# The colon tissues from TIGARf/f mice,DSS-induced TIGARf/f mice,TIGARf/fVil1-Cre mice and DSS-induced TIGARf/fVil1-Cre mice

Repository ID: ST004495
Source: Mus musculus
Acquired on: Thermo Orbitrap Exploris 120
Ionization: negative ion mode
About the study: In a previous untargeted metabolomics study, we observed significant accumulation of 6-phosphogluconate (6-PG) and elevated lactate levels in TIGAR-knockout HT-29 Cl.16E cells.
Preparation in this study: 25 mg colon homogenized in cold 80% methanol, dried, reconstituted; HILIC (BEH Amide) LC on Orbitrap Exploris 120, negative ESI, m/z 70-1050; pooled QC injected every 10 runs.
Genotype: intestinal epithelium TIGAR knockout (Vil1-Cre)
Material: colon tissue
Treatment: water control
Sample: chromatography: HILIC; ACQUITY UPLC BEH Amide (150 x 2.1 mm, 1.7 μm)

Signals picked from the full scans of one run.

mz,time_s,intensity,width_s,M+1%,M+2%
821.561,168,2.6e5,16,-,-
899.583,168,2.6e5,16,-,-
791.518,169,2.7e5,13,-,-
765.506,169,1.5e5,19,-,-
788.547,169,8.7e5,14,-,-
238.948,169,2.4e5,45,-,-
794.537,170,3.0e5,15,-,-
242.920,170,1.6e5,35,-,-
722.513,170,5.2e5,9,42,-
240.925,170,3.4e5,40,-,-
766.512,170,2.3e5,8,-,-
199.988,170,2.1e5,70,-,-
771.529,170,1.4e5,9,-,-
789.549,170,4.0e5,10,-,-
183.960,170,1.6e5,51,-,-
773.542,171,2.6e5,11,-,-
112.999,171,3.3e5,6,-,-
87.009,171,3.3e5,19,-,-
170.046,172,3.4e5,3,-,-
98.025,172,1.6e5,6,-,-
135.971,172,1.4e5,8,-,-
205.062,172,2.0e5,7,-,-
762.530,172,2.6e5,4,52,-
268.098,172,2.0e5,7,-,-
409.274,173,2.2e5,3,-,-
767.519,173,1.4e5,15,-,-
71.014,173,2.5e5,18,-,-
393.962,173,2.5e5,62,-,-
113.024,173,3.3e5,17,-,-
224.958,173,1.9e5,59,-,-
220.920,174,3.7e5,44,-,-
174.992,174,5.6e5,72,-,-
220.996,174,4.2e5,90,-,-
483.091,174,2.4e5,3,-,-
201.907,175,3.7e5,45,-,-
85.029,175,3.6e5,18,-,-
237.950,175,3.6e5,50,-,-
179.964,175,3.7e5,60,-,-
764.519,175,2.9e5,14,-,-
164.946,175,1.6e5,30,-,-
